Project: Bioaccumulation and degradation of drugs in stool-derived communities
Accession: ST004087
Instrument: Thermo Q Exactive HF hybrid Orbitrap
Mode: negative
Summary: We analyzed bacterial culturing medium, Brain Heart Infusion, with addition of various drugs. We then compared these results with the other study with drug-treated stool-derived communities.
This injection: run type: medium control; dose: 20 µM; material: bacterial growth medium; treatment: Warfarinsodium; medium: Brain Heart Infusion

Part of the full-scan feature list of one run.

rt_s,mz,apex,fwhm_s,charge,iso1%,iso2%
168,180.077,2.7e5,2,-,-,-
168,447.210,2.5e5,3,-,-,-
169,403.149,1.2e6,2,-,-,-
169,546.735,7.6e5,2,-,-,-
169,586.285,6.1e5,2,-,-,-
169,389.168,6.0e5,4,-,-,-
169,180.981,5.5e5,3,-,-,-
169,399.054,4.9e5,2,-,-,-
169,604.248,4.7e5,3,-,-,-
169,85.028,4.3e5,5,-,-,-
169,445.194,3.3e5,5,-,-,-
169,529.263,2.9e5,2,-,-,-
169,211.001,1.7e5,5,-,-,-
169,328.017,1.3e5,2,-,-,-
169,195.992,8.6e5,2,-,-,-
169,246.109,7.7e5,3,-,-,-
169,129.019,7.7e5,3,-,-,-
169,201.981,7.6e5,2,-,-,-
169,146.542,6.2e5,2,-,-,-
169,145.550,6.0e5,2,-,-,-
169,238.986,5.3e5,4,-,-,-
169,629.309,4.7e5,2,1,46,-
169,95.024,4.7e5,2,-,-,-
169,502.216,4.7e5,2,-,-,-
169,325.053,4.5e5,2,-,-,-
169,297.086,4.1e5,2,-,-,-
169,262.057,3.7e5,2,-,-,-
169,365.157,3.6e5,3,-,-,-
169,132.042,3.6e5,2,-,-,-
169,88.987,3.4e5,4,-,-,-
169,658.306,3.4e5,2,-,-,-
169,474.221,2.5e5,5,-,-,-
169,148.061,2.1e5,2,-,-,-
169,507.231,2.0e5,3,-,-,-
169,306.083,1.8e5,4,-,-,-
169,138.984,1.4e6,2,-,-,-
169,147.042,1.2e6,2,-,-,-
169,220.082,9.1e5,2,-,-,-
169,183.970,8.4e5,2,-,-,-
169,293.099,7.4e5,2,-,-,-
169,279.018,7.0e5,2,-,-,-
169,374.169,6.9e5,2,-,-,-
169,315.081,6.2e5,2,-,-,-
169,383.114,5.1e5,2,-,-,-
169,393.994,4.5e5,2,-,-,-
169,345.050,3.8e5,2,-,-,-
169,121.029,3.2e5,22,-,-,-
169,94.994,2.8e5,2,-,-,-
169,419.131,2.7e5,2,-,-,-
169,278.125,2.5e5,3,-,-,-
169,404.187,2.4e5,5,-,-,-
169,387.236,1.7e5,5,-,-,-
169,91.019,1.5e5,11,-,-,-
169,199.072,1.4e5,5,-,-,-
170,280.104,1.4e6,3,-,-,-
170,417.163,9.4e5,2,-,-,-
170,193.035,7.5e5,4,-,-,-
170,602.196,6.9e5,2,-,-,-
170,345.142,5.8e5,2,-,-,-
170,253.013,4.6e5,2,-,-,-
170,289.068,4.6e5,3,-,-,-
170,676.308,2.9e5,2,-,-,-
170,443.080,2.8e5,2,-,-,-
170,365.120,2.3e5,5,-,-,-
170,248.078,2.1e5,2,-,-,-
170,262.093,1.3e5,6,-,-,-
170,239.077,1.4e6,2,-,-,-
170,174.088,1.3e6,2,-,-,-
170,456.210,8.0e5,2,-,-,-
170,361.102,6.1e5,2,-,-,-
170,131.082,5.5e5,2,-,-,-
170,343.210,5.0e5,3,-,-,-
170,329.220,4.1e5,5,-,-,-
170,337.125,3.7e5,2,-,-,-
170,190.035,2.2e5,2,-,-,-
170,357.226,2.1e5,5,-,-,-
171,318.131,1.3e6,3,-,-,-
171,393.152,8.2e5,4,-,-,-
171,202.083,8.0e5,3,-,-,-
171,308.099,7.2e5,3,-,-,-
171,276.120,6.7e5,3,-,-,-
171,324.168,4.3e5,3,-,-,-
171,416.179,3.4e5,2,-,-,-
171,415.184,2.0e5,3,-,-,-
171,171.006,7.1e5,3,-,-,-
171,293.049,4.2e5,3,-,-,-
171,235.076,3.8e5,2,-,-,-
171,215.033,3.2e5,1,-,-,-
171,149.009,2.8e5,3,-,-,-
171,80.963,1.5e5,5,-,-,-
172,210.991,1.4e6,2,-,-,-
172,523.325,1.1e6,3,1,27,-
172,511.098,6.2e5,1,-,-,-
172,559.199,4.8e5,2,-,-,-
172,385.173,4.0e5,2,-,-,-
172,473.163,3.9e5,2,-,-,-
172,513.123,3.8e5,2,-,-,-
172,191.006,3.6e5,5,-,-,-
172,701.275,3.4e5,2,-,-,-
172,191.035,3.1e5,3,-,-,-
